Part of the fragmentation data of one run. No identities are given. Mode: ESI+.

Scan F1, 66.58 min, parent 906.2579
355.0702; 999 | 359.0285; 706 | 341.0177; 661 | 221.0845; 657 |
281.0512; 437 | 149.0449; 413 | 299.0618; 401 | 225.0431; 384 |
429.0885; 328 | 285.0097; 290

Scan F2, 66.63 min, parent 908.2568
221.0845; 999 | 355.0703; 972 | 149.0449; 874 | 359.0286; 785 |
341.0176; 743 | 225.0431; 638 | 281.0512; 604 | 357.0677; 565 |
299.0619; 555 | 356.0706; 497

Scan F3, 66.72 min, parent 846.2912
221.0845; 999 | 225.0431; 723 | 149.0449; 491 | 239.0951; 394 |
281.0512; 360 | 299.0619; 320 | 295.1032; 257 | 207.0325; 140 |
355.0703; 121 | 369.1219; 84

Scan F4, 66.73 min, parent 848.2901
221.0842; 999 | 225.0428; 761 | 149.0447; 551 | 239.0948; 387 |
281.0510; 319 | 299.0615; 311 | 222.0848; 268 | 223.0807; 228 |
295.1028; 190 | 226.0431; 166

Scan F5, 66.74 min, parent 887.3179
828.7360; 999 | 868.9615; 800 | 827.7685; 779 | 869.9293; 529 |
826.8210; 320 | 703.7888; 295 | 704.7725; 206 | 630.7399; 189 |
855.7261; 189 | 829.5704; 185

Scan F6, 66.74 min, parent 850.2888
221.0844; 999 | 184.0733; 842 | 225.0430; 690 | 149.0448; 624 |
223.0807; 523 | 222.0847; 404 | 227.0391; 397 | 239.0950; 350 |
226.0429; 297 | 281.0514; 248

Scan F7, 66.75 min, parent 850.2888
371.1627; 999 | 221.0303; 959 | 297.0897; 894 | 833.1759; 790 |
295.0840; 649 | 296.1136; 579 | 223.0234; 564 | 370.1660; 543 |
369.1342; 523 | 222.0362; 499

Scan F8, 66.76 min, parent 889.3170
830.7081; 999 | 829.8087; 996 | 871.9554; 457 | 829.0011; 443 |
705.7487; 341 | 871.1517; 277 | 706.6700; 211 | 800.6530; 103 |
556.5174; 102 | 629.8293; 88

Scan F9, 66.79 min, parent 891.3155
184.0733; 999 | 185.0765; 46 | 124.9993; 34 | 827.5126; 32 |
814.4739; 28 | 126.9386; 26 | 872.5454; 25 | 186.2309; 25 |
145.0129; 25 | 787.5453; 21

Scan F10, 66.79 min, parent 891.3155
831.7106; 999 | 760.7327; 756 | 522.6470; 715 | 873.0651; 705 |
832.9028; 694 | 830.7484; 517 | 184.0472; 392 | 873.9501; 373 |
806.8332; 338 | 774.8369; 318

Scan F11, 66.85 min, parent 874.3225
814.7234; 999 | 815.8542; 645 | 184.0692; 429 | 856.0715; 361 |
856.9551; 338 | 689.9064; 333 | 492.5145; 263 | 831.8613; 147 |
493.5665; 91 | 838.9425; 91

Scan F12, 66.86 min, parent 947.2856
929.9595; 999 | 888.8093; 717 | 889.8031; 672 | 887.8539; 650 |
863.0026; 590 | 930.8021; 580 | 816.6640; 468 | 502.6841; 395 |
863.8127; 369 | 578.7306; 346

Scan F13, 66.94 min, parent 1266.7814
1249.3217; 999 | 1250.2612; 609 | 1261.6392; 457 | 640.6204; 422 |
1139.2632; 327 | 1170.0370; 326 | 639.6424; 326 | 948.0202; 293 |
1109.9395; 271 | 656.6633; 259

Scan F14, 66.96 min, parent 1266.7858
1249.2120; 999 | 1248.2322; 772 | 559.5036; 458 | 640.7399; 444 |
690.2955; 351 | 1154.3689; 315 | 715.9611; 313 | 533.4419; 309 |
1189.8575; 306 | 1074.6782; 303

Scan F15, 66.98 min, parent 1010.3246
237.0273; 999 | 993.0565; 382 | 603.6467; 376 | 992.0505; 346 |
311.1584; 239 | 950.5245; 192 | 607.1188; 141 | 385.2541; 120 |
355.1600; 103 | 829.1918; 94

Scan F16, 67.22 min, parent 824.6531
765.7050; 999 | 183.9908; 890 | 764.8495; 179 | 641.7281; 70 |
781.6465; 42 | 683.7114; 30 | 806.8959; 27

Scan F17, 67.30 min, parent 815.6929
183.9935; 999 | 797.7873; 260 | 185.0008; 136 | 759.6977; 42 |
185.9982; 34

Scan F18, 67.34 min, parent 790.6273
184.0092; 999 | 605.6426; 227 | 184.9639; 144 | 666.8593; 81 |
772.8160; 58 | 649.6581; 54 | 185.9972; 36 | 771.9688; 33 |
747.7087; 21

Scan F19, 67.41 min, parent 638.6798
620.7981; 999 | 621.8003; 338 | 602.7584; 150 | 603.8322; 78 |
269.2916; 66 | 283.2709; 44 | 585.8942; 35 | 563.7020; 31 |
580.5535; 31 | 604.8096; 29

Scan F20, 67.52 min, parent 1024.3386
251.0610; 999 | 1008.0143; 558 | 1007.1519; 538 | 252.0305; 472 |
940.9221; 259 | 980.0493; 227 | 965.9013; 211 | 430.2096; 197 |
964.7887; 182 | 980.9952; 163

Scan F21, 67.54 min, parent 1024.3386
251.1614; 999 | 1007.1981; 870 | 1006.2146; 661 | 966.3844; 199 |
936.1047; 192 | 963.9987; 192 | 223.1046; 167 | 992.2278; 165 |
962.3021; 158 | 964.9559; 152

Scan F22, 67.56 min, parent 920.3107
221.0845; 999 | 225.0431; 731 | 149.0449; 485 | 239.0951; 411 |
281.0512; 391 | 299.0618; 362 | 295.1032; 236 | 207.0325; 146 |
355.0702; 128 | 184.0735; 92

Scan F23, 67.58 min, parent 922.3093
221.0845; 999 | 225.0431; 787 | 149.0449; 601 | 239.0951; 411 |
281.0512; 362 | 299.0619; 328 | 222.0849; 221 | 295.1032; 210 |
223.0811; 199 | 226.0432; 166

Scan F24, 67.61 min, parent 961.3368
943.9493; 999 | 944.9379; 459 | 926.0114; 258 | 943.1614; 240 |
926.9348; 124 | 900.7688; 85 | 875.7067; 81 | 901.7532; 80 |
902.8998; 76 | 778.8682; 65

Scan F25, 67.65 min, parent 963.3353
945.9644; 999 | 944.9728; 296 | 947.0511; 219 | 927.9545; 176 |
903.1359; 166 | 903.9907; 148 | 779.9659; 87 | 877.8524; 75 |
843.7086; 71 | 926.9122; 63

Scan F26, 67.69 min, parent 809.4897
435.4757; 999 | 417.4534; 465 | 792.3502; 181 | 339.9661; 169 |
750.7216; 64

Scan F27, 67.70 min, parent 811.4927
751.6650; 999 | 435.4655; 920 | 752.7499; 634 | 794.5815; 354 |
184.1158; 230 | 340.1535; 212 | 793.9018; 168 | 342.1259; 124 |
628.6381; 97 | 627.7205; 91

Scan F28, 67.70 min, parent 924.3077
221.0842; 999 | 225.0428; 862 | 149.0447; 686 | 223.0808; 508 |
239.0949; 414 | 222.0846; 397 | 227.0390; 382 | 281.0510; 321 |
226.0428; 308 | 301.0589; 244

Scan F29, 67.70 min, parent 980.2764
281.0511; 999 | 355.0701; 946 | 221.0844; 934 | 299.0617; 930 |
359.0286; 898 | 341.0175; 821 | 149.0448; 759 | 225.0430; 640 |
415.0370; 501 | 285.0096; 385

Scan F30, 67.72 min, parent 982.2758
149.0447; 999 | 299.0617; 837 | 221.0841; 779 | 225.0428; 702 |
281.0509; 678 | 285.0096; 459 | 359.0282; 412 | 341.0171; 394 |
355.0703; 274 | 239.0945; 243

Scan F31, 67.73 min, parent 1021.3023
525.5796; 999 | 496.5451; 949 | 524.5759; 918 | 497.5485; 906 |
330.9602; 140 | 184.0735; 139 | 390.0347; 134 | 329.9577; 55 |
268.3016; 53 | 296.3293; 45

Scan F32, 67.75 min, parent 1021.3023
525.7009; 999 | 496.6706; 987 | 524.6790; 981 | 497.6523; 927 |
961.6599; 204 | 1003.1708; 124 | 962.7848; 115 | 1004.1973; 77 |
937.0325; 40 | 627.7546; 35

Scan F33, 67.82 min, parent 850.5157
791.7686; 999 | 184.0354; 732 | 790.7792; 649 | 833.0482; 67 |
667.7726; 51 | 832.1264; 44 | 666.8587; 40 | 833.8568; 26 |
808.0206; 26 | 794.8082; 25

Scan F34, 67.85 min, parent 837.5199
654.6139; 999 | 184.0734; 337 | 778.6061; 334 | 653.6027; 284 |
146.9818; 167 | 777.5930; 81 | 652.5950; 41 | 185.0771; 32 |
614.6208; 28 | 725.5626; 27

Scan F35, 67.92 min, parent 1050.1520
525.5801; 999 | 524.5768; 545 | 526.5831; 515 | 527.5864; 54 |
296.3314; 32 | 268.3001; 32 | 297.3347; 23 | 269.3037; 21

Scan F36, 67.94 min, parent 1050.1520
525.6464; 999 | 524.8298; 619 | 526.5211; 426

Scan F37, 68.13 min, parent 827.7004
183.9869; 999 | 809.7654; 361 | 768.7499; 55 | 767.7066; 27 |
696.8058; 21 | 797.9996; 20

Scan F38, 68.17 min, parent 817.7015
184.0166; 999 | 184.9865; 250 | 799.8415; 195 | 186.0076; 60 |
799.1577; 35 | 676.7217; 22 | 758.6589; 21

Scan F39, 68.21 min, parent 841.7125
184.0206; 999 | 823.8682; 413 | 782.8790; 71 | 781.8087; 43 |
824.8103; 27 | 656.7773; 25 | 794.7028; 25 | 184.8427; 20

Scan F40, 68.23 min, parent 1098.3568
225.0430; 999 | 223.0638; 427 | 251.0948; 262 | 207.0330; 226 |
149.0449; 199 | 281.0511; 170 | 221.0847; 169 | 299.0623; 137 |
487.3665; 114 | 209.0114; 110

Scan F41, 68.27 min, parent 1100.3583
550.6567; 999 | 1082.1154; 337 | 491.3950; 240 | 490.4531; 230 |
524.7949; 226 | 627.7373; 192 | 1040.2102; 191 | 628.7125; 186 |
1083.0632; 144 | 251.1129; 138

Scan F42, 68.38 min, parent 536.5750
519.3317; 999 | 518.6249; 428 | 503.2163; 207 | 281.0883; 204 |
520.3137; 184 | 299.2135; 65 | 504.3286; 64 | 268.2822; 52

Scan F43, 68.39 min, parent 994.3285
221.0845; 999 | 225.0431; 752 | 149.0449; 522 | 239.0951; 395 |
281.0512; 387 | 299.0619; 350 | 295.1032; 190 | 207.0325; 151 |
355.0703; 135 | 167.0555; 92

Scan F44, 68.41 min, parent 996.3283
221.0841; 999 | 225.0428; 824 | 149.0448; 686 | 239.0951; 445 |
299.0619; 330 | 281.0509; 321 | 222.0845; 269 | 223.0804; 179 |
295.1025; 165 | 207.0324; 159

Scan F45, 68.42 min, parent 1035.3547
524.6994; 999 | 511.7117; 898 | 510.6763; 867 | 525.6473; 810 |
1018.1401; 300 | 1017.1349; 291 | 430.2137; 250 | 408.3644; 205 |
768.8319; 202 | 975.8064; 120

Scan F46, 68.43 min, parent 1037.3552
1020.0884; 999 | 1019.3026; 814 | 979.0208; 436 | 525.9002; 398 |
1028.9667; 318 | 512.7225; 284 | 526.7689; 266 | 401.6575; 260 |
409.4357; 253 | 771.6713; 250

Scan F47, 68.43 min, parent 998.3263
221.0841; 999 | 225.0430; 943 | 149.0448; 870 | 223.0807; 418 |
239.0948; 378 | 227.0395; 376 | 299.0618; 349 | 222.0854; 348 |
226.0432; 323 | 281.0510; 287

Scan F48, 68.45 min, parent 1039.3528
1021.0964; 999 | 603.6881; 952 | 436.3232; 675 | 1022.1290; 639 |
464.5245; 549 | 604.7408; 509 | 980.9073; 348 | 631.7264; 344 |
979.9538; 318 | 986.9993; 292

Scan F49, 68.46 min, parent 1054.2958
355.0700; 999 | 221.0843; 949 | 281.0510; 838 | 149.0448; 832 |
299.0616; 787 | 225.0430; 677 | 356.0703; 532 | 341.0175; 509 |
359.0285; 485 | 239.0949; 404

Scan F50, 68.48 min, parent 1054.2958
355.0701; 999 | 221.0844; 805 | 281.0511; 758 | 299.0618; 651 |
149.0449; 619 | 341.0178; 508 | 359.0285; 504 | 225.0431; 484 |
285.0096; 381 | 415.0368; 325

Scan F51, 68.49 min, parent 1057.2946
149.0447; 999 | 221.0844; 917 | 355.0702; 784 | 299.0615; 705 |
281.0511; 699 | 225.0434; 646 | 356.0698; 593 | 285.0092; 439 |
357.0665; 431 | 282.0513; 400

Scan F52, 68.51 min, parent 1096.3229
1079.2340; 999 | 1080.1876; 414 | 1037.1270; 286 | 487.5196; 263 |
1038.0980; 207 | 712.8532; 183 | 490.4835; 175 | 1009.0618; 146 |
547.6395; 145 | 486.5656; 142

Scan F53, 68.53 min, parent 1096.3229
1078.0985; 999 | 1079.0734; 411 | 490.4185; 198 | 1037.2833; 182 |
504.4443; 132 | 604.7269; 108 | 491.4929; 98 | 1087.1082; 96 |
1035.2875; 93 | 1015.9692; 88

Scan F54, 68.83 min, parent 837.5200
654.6154; 999 | 778.6078; 429 | 146.9817; 107 | 340.0046; 98 |
184.0730; 44 | 95.0852; 39 | 109.1010; 36 | 97.1010; 28 |
614.6207; 25 | 632.6327; 21

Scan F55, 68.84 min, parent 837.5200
778.7640; 999 | 463.5120; 356 | 445.5241; 211 | 777.9339; 55 |
340.0601; 52 | 654.7680; 43 | 820.7527; 37 | 820.0693; 24

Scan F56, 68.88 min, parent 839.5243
184.0733; 999 | 780.6159; 706 | 656.6240; 510 | 655.6195; 248 |
779.6126; 217 | 146.9816; 76 | 654.6154; 68 | 340.0049; 66 |
185.0770; 47 | 97.1009; 45

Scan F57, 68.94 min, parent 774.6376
184.0358; 999 | 756.9391; 86 | 755.9392; 50 | 538.8384; 26 |
633.7965; 21 | 731.7285; 21

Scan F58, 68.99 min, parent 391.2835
148.9470; 999 | 279.0777; 955 | 113.0289; 321 | 166.9454; 239 |
261.0663; 163 | 71.0683; 128 | 373.3590; 45

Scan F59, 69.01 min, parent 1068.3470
221.0842; 999 | 225.0428; 798 | 149.0447; 527 | 281.0506; 445 |
299.0614; 412 | 239.0946; 379 | 207.0321; 167 | 295.1027; 139 |
355.0710; 111 | 147.0655; 86

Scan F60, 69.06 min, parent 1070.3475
221.0844; 999 | 225.0430; 857 | 149.0449; 618 | 239.0950; 407 |
281.0511; 387 | 299.0618; 333 | 222.0847; 212 | 226.0432; 161 |
295.1030; 146 | 207.0323; 146

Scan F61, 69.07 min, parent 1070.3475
369.1786; 999 | 295.1073; 902 | 370.1507; 507 | 281.0537; 435 |
371.1446; 409 | 221.0495; 379 | 296.1182; 367 | 297.0820; 308 |
283.0389; 165 | 282.0312; 157

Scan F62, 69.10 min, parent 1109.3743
1092.2788; 999 | 1093.1729; 551 | 504.4642; 448 | 505.3796; 348 |
837.8134; 340 | 839.0065; 238 | 1066.0245; 226 | 1052.2002; 162 |
1050.2382; 137 | 721.8191; 125

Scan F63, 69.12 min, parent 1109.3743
1091.1588; 999 | 504.4577; 938 | 837.7894; 578 | 1049.0486; 465 |
1092.1357; 462 | 1049.9998; 305 | 1021.3450; 264 | 824.6378; 209 |
1066.0552; 199 | 505.4092; 193

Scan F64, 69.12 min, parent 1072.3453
221.0843; 999 | 225.0429; 913 | 149.0449; 723 | 227.0391; 369 |
299.0615; 352 | 239.0952; 351 | 222.0847; 347 | 281.0512; 316 |
223.0807; 315 | 226.0430; 255

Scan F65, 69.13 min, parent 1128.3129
221.0844; 999 | 355.0701; 964 | 149.0449; 866 | 281.0511; 806 |
225.0431; 745 | 359.0286; 720 | 299.0618; 709 | 341.0175; 692 |
285.0096; 510 | 356.0708; 444

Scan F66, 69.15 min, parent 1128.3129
149.0448; 999 | 221.0843; 954 | 225.0430; 933 | 281.0511; 879 |
299.0617; 831 | 285.0096; 772 | 359.0284; 726 | 341.0175; 701 |
355.0699; 473 | 239.0949; 380

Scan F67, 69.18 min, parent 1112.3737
1094.1332; 999 | 1095.1993; 816 | 605.6827; 423 | 1053.2844; 236 |
1052.3207; 225 | 1027.8427; 211 | 501.5012; 207 | 1010.5219; 181 |
839.9058; 163 | 476.1359; 155

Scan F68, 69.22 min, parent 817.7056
184.0444; 999 | 799.8788; 258 | 185.0381; 230 | 186.0260; 77

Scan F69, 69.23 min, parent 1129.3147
221.0844; 999 | 149.0448; 883 | 355.0701; 741 | 281.0514; 674 |
225.0431; 658 | 299.0617; 596 | 341.0168; 582 | 356.0702; 564 |
359.0281; 490 | 285.0095; 433

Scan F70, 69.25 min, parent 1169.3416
1152.2344; 999 | 532.4445; 519 | 1153.2405; 307 | 544.4123; 303 |
542.5963; 266 | 546.5477; 254 | 564.6470; 194 | 1126.4987; 174 |
1140.2037; 157 | 731.6979; 150

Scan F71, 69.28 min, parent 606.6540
340.3795; 999 | 284.2756; 843 | 588.7154; 117 | 589.7889; 79 |
312.3311; 63 | 300.3623; 44 | 298.3253; 39

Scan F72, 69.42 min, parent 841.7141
184.0155; 999 | 823.8514; 439 | 782.8457; 110 | 783.8286; 103 |
781.9236; 58 | 794.6809; 29 | 825.0134; 23

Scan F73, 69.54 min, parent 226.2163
86.0863; 999 | 100.0514; 664 | 166.0928; 658 | 208.0567; 594 |
167.1570; 385 | 226.2168; 272 | 155.1489; 271 | 209.1194; 228 |
141.0710; 206 | 154.2010; 145

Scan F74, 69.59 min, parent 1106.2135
553.6115; 999 | 552.6088; 614 | 554.6145; 447 | 296.3314; 60 |
555.6164; 53 | 297.3348; 43 | 535.6016; 23

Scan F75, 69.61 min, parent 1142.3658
225.0431; 999 | 221.0845; 916 | 149.0449; 622 | 281.0512; 464 |
299.0618; 430 | 239.0951; 359 | 207.0325; 189 | 209.0117; 113 |
285.0099; 110 | 147.0657; 104

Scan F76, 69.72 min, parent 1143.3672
295.1532; 999 | 593.7391; 804 | 518.5696; 754 | 592.7693; 741 |
369.1946; 705 | 1127.1957; 626 | 371.1632; 533 | 370.2793; 417 |
1128.5862; 412 | 281.0219; 383

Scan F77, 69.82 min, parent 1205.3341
429.1526; 999 | 430.1522; 883 | 431.1039; 811 | 355.1773; 770 |
281.0445; 562 | 1187.2500; 556 | 341.0590; 502 | 1188.3744; 475 |
504.2659; 457 | 505.2366; 406

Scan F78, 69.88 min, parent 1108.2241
554.6142; 999 | 553.6112; 677 | 555.6168; 643 | 552.6081; 168 |
556.6198; 163 | 297.3345; 54 | 296.3311; 35 | 298.3378; 24

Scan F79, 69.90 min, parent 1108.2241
554.7655; 999 | 553.8021; 796 | 555.7407; 571 | 552.7848; 216 |
556.7334; 116

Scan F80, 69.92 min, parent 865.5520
491.5809; 999 | 805.7203; 126 | 340.0077; 124 | 848.6218; 82 |
806.7390; 72 | 847.9834; 61 | 490.6782; 56 | 807.7924; 38 |
552.6895; 37 | 375.4269; 21

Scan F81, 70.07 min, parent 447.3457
289.0919; 999 | 141.0166; 740 | 307.2054; 297 | 85.0626; 208 |
99.0332; 149 | 149.0061; 47 | 431.1296; 29 | 429.5238; 25

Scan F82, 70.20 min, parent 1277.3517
429.1516; 999 | 355.1090; 937 | 503.1602; 501 | 430.1574; 469 |
356.1074; 450 | 431.1750; 398 | 281.0493; 396 | 341.1356; 356 |
357.1378; 339 | 505.1802; 242

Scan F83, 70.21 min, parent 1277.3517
355.0476; 999 | 429.1181; 833 | 503.1208; 430 | 281.0654; 412 |
430.1468; 376 | 356.0373; 354 | 341.0135; 307 | 504.1605; 299 |
1260.3087; 155 | 342.0114; 136

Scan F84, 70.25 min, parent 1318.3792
1301.1722; 999 | 1302.4049; 453 | 683.7401; 380 | 704.8059; 252 |
1073.2732; 222 | 685.0917; 215 | 710.7958; 203 | 695.7053; 200 |
708.6246; 190 | 716.4986; 188

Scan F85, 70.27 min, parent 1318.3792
1301.3480; 999 | 1300.5035; 943 | 711.7859; 903 | 1244.5431; 680 |
1106.1315; 637 | 683.8839; 608 | 1019.8537; 468 | 1257.7140; 465 |
714.7260; 460 | 1190.3783; 424

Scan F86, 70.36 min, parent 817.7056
184.0014; 999 | 799.7945; 265 | 184.9982; 243 | 185.9859; 73

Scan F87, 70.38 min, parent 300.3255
300.3260; 999 | 282.3159; 100 | 283.3189; 10

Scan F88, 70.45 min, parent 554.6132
554.6151; 999 | 297.3351; 411 | 296.3318; 315 | 535.6021; 216 |
536.6057; 54 | 298.3384; 52 | 301.3297; 48 | 300.3267; 38

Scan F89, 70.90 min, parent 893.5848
184.0733; 999 | 340.0045; 95 | 185.0766; 58 | 95.0851; 53 |
124.9998; 40 | 109.1011; 36 | 97.1006; 29 | 524.5833; 25 |
111.1163; 21

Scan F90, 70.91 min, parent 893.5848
519.6277; 999 | 501.6650; 600 | 876.0123; 189 | 876.6941; 108 |
875.0780; 99 | 340.1055; 85 | 552.7487; 65 | 524.7075; 52 |
184.1268; 51 | 808.9339; 50

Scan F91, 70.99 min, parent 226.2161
86.0656; 999 | 166.1257; 811 | 208.2476; 536 | 72.1044; 440 |
141.0797; 381 | 167.1113; 373 | 155.0835; 216 | 209.2068; 214 |
169.2164; 158 | 184.1753; 138

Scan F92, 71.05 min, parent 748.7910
713.8460; 999 | 184.0098; 844 | 731.8268; 295 | 730.9183; 112 |
695.8236; 92 | 364.2368; 46 | 674.9262; 39 | 607.6016; 29

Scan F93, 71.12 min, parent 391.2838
148.9811; 999 | 279.1494; 900 | 113.0424; 285 | 166.9627; 208 |
71.0291; 123 | 261.2340; 110 | 373.4162; 45

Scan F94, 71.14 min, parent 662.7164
340.4027; 999 | 645.8422; 98 | 644.7615; 80 | 326.4050; 50 |
607.4491; 44

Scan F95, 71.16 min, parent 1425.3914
355.1398; 999 | 429.1766; 868 | 341.1236; 662 | 503.2787; 467 |
430.2259; 367 | 431.1571; 346 | 505.2502; 309 | 325.0267; 296 |
356.1831; 265 | 1366.5536; 253

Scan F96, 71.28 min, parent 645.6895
627.7407; 999 | 618.7921; 363 | 607.7939; 131 | 599.7007; 126 |
165.1521; 118 | 628.6403; 113 | 295.2885; 109 | 609.8051; 109 |
519.6268; 107 | 337.3914; 103

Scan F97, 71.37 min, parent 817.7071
184.0255; 999 | 799.8896; 287 | 184.9898; 230 | 581.8037; 79 |
186.0776; 63 | 799.0777; 48

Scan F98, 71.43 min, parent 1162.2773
581.8307; 999 | 581.1205; 864 | 582.6253; 620

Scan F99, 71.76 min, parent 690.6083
340.3279; 999 | 312.3128; 808 | 673.7261; 251 | 672.8383; 211 |
370.3457; 196 | 371.3586; 175 | 369.3051; 147 | 672.0630; 81 |
368.4077; 80 | 284.2686; 76

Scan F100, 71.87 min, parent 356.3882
286.0886; 999 | 296.2430; 943 | 282.1706; 925 | 268.0019; 787 |
321.2348; 742 | 269.0245; 569 | 328.2630; 484 | 287.0918; 482 |
283.2759; 401 | 152.1176; 358

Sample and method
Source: Homo sapiens
MS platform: LTQ Orbitrap Velos
Study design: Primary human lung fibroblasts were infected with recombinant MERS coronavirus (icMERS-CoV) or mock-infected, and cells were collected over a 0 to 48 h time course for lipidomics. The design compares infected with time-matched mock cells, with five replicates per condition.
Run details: time: 0 h; material: primary lung fibroblasts; treatment: mock infection (no virus); method: lipidomics LC-MS/MS, positive mode, HSS T3, LTQ Orbitrap Velos
Title: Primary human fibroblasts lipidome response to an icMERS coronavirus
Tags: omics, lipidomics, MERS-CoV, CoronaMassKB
